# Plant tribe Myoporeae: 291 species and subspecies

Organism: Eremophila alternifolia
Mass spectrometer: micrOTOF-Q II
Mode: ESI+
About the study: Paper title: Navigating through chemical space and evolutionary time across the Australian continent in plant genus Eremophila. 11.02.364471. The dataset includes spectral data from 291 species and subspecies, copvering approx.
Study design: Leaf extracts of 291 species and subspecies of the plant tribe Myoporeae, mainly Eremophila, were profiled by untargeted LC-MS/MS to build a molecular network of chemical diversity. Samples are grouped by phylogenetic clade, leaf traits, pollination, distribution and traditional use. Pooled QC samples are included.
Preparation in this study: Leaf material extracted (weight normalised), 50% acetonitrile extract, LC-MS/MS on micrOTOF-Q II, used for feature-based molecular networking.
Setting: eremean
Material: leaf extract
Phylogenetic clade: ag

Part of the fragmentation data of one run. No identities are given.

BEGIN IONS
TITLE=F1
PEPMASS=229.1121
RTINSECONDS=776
81.033 4
81.069 5
95.012 100
96.018 5
105.068 6
131.084 11
143.090 5
157.099 6
159.081 10
172.098 4
173.127 5
END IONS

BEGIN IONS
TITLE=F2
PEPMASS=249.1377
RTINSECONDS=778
81.069 7
83.048 23
91.054 7
95.013 100
96.016 7
109.101 26
119.086 8
131.086 7
145.029 6
147.080 19
161.096 6
177.052 8
229.123 32
230.125 12
END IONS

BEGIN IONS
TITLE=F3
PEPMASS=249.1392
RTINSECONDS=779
81.069 8
83.049 25
93.070 7
95.012 100
96.016 7
109.101 20
119.086 7
121.101 6
145.028 9
147.080 19
159.079 6
177.054 14
229.121 28
230.125 9
END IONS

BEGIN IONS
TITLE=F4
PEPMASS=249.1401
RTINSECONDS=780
83.048 31
91.054 9
93.069 6
95.013 100
96.016 9
109.100 22
119.086 5
121.100 7
131.083 6
145.029 12
147.080 21
177.055 18
229.122 23
230.125 9
END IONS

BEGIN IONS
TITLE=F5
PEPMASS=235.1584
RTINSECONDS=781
69.069 43
71.013 8
79.051 11
81.035 7
81.069 18
83.085 14
93.071 11
95.012 100
95.086 9
99.009 11
119.085 8
121.070 8
123.041 13
133.066 8
END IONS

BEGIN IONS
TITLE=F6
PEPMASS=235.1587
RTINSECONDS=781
69.070 19
70.071 5
79.054 6
81.070 8
83.085 11
93.070 9
95.012 100
95.047 12
95.086 4
96.014 5
105.067 6
109.097 5
121.069 4
123.044 7
END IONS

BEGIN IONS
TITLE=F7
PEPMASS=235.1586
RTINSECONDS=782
67.052 8
69.070 24
81.033 7
83.087 9
91.055 4
93.069 11
95.013 100
95.082 5
99.007 6
123.043 11
END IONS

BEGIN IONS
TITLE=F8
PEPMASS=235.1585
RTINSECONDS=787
69.068 45
81.073 6
83.085 11
93.070 8
95.013 100
95.086 12
96.016 7
99.031 6
121.066 8
123.023 5
123.046 8
END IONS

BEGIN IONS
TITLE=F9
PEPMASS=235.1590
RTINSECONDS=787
67.056 6
69.069 34
70.070 4
81.033 8
81.071 14
83.087 13
93.069 8
95.012 100
95.047 6
95.083 7
96.015 8
97.023 4
123.044 7
END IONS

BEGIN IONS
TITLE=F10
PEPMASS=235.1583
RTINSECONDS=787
69.070 25
81.034 13
81.069 7
83.084 14
91.055 4
93.071 7
95.013 100
95.047 8
96.019 6
119.081 4
121.064 7
123.043 11
161.099 6
END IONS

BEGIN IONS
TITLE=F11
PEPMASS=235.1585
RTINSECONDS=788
69.070 30
81.033 7
81.068 6
83.085 13
93.069 5
95.012 100
95.048 6
95.086 5
96.016 8
121.067 6
123.046 8
END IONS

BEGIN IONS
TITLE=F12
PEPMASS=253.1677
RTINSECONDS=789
69.069 39
81.034 5
81.069 5
83.085 16
93.068 9
95.013 100
95.048 9
95.086 7
96.015 6
121.063 8
123.043 16
END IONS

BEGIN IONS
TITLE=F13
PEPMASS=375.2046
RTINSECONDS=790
81.089 27
83.050 55
95.051 78
95.089 21
133.098 20
189.125 19
191.138 26
201.126 31
209.124 30
292.197 46
293.195 35
302.186 100
315.195 43
344.155 27
END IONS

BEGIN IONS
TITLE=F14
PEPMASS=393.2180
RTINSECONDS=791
95.048 12
133.099 6
191.141 8
201.127 14
219.140 7
233.147 5
297.172 6
298.175 4
376.257 100
377.264 28
END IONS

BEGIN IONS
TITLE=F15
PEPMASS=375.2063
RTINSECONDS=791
67.053 32
83.048 57
95.051 100
133.100 18
171.119 18
173.135 20
175.153 20
177.123 23
191.139 49
201.127 95
292.205 28
293.188 43
302.194 27
315.192 50
END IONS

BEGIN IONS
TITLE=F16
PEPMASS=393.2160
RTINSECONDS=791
67.052 6
83.047 8
95.050 18
119.087 9
133.099 10
141.052 7
173.132 6
191.140 26
201.131 17
219.138 18
255.164 8
297.166 11
376.257 100
377.256 20
END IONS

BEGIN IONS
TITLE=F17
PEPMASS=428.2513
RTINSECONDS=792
95.051 43
95.084 20
113.096 48
133.103 20
175.147 58
191.145 57
201.128 100
219.143 41
237.147 40
255.162 27
269.192 22
297.173 67
315.192 36
375.218 31
END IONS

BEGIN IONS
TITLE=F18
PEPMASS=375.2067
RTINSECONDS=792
67.055 32
83.048 60
95.049 100
96.052 11
113.096 14
133.102 16
173.133 17
175.148 16
191.142 22
201.124 48
202.128 17
287.197 11
297.185 12
315.189 39
END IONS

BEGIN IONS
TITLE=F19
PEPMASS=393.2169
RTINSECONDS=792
67.054 13
83.048 16
95.050 17
133.102 12
173.137 12
175.146 30
191.143 48
201.128 37
209.148 14
219.137 55
297.170 40
315.196 13
376.258 100
377.269 24
END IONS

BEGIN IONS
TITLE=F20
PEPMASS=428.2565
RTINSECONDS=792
95.049 55
113.097 57
175.146 35
191.142 51
201.129 100
219.139 57
231.137 22
237.151 36
251.162 29
269.192 28
297.177 85
298.183 24
315.200 25
375.218 51
END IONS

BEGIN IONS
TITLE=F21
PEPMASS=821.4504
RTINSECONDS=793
113.097 18
175.153 9
201.129 8
297.175 49
298.182 11
309.170 16
315.190 25
333.206 14
357.205 17
375.217 100
376.215 33
393.222 50
393.281 17
394.236 8
END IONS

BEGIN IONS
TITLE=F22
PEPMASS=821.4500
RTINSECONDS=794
113.095 18
201.128 9
297.175 38
298.173 8
309.171 26
315.192 27
316.194 8
323.186 11
333.203 26
357.210 17
375.218 100
376.222 21
393.222 49
394.227 16
END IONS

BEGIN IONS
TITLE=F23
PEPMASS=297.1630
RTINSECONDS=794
93.071 8
121.064 100
122.070 4
133.100 13
173.137 4
191.143 9
219.137 12
END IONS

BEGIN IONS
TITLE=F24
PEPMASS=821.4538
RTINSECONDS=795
113.097 24
175.146 11
201.128 9
237.146 8
297.175 41
298.197 8
309.167 20
315.194 23
333.207 23
357.200 17
375.213 100
376.214 21
393.223 44
394.234 10
END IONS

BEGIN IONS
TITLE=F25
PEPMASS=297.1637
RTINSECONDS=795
93.069 6
103.053 9
121.064 100
122.072 5
133.102 12
175.144 9
191.139 11
219.139 9
END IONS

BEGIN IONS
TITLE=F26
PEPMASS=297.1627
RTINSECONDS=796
93.070 14
119.085 8
121.064 100
122.067 6
133.100 11
147.118 4
173.130 7
175.144 7
183.075 4
191.148 16
219.135 17
END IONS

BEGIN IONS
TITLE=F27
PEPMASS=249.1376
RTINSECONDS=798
57.069 11
83.046 8
85.065 37
91.053 7
95.012 100
96.018 7
109.106 9
119.092 7
121.065 7
147.080 12
161.098 13
165.089 8
229.122 9
230.125 11
END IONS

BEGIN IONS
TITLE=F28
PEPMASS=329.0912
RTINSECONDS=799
57.034 6
91.050 6
149.024 51
153.018 100
153.071 6
154.020 5
199.074 88
200.083 15
227.075 93
228.069 20
255.064 50
256.065 13
273.077 48
END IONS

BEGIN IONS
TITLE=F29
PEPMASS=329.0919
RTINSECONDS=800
91.058 4
149.025 30
153.018 63
154.026 6
199.075 33
200.089 7
227.070 100
228.072 21
255.066 30
256.068 7
273.080 22
END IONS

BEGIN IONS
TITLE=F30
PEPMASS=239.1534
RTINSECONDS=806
81.068 18
85.029 8
91.052 8
93.071 8
95.084 9
101.023 9
105.069 11
109.067 17
119.086 19
123.080 100
133.100 9
161.134 9
165.092 51
166.091 10
END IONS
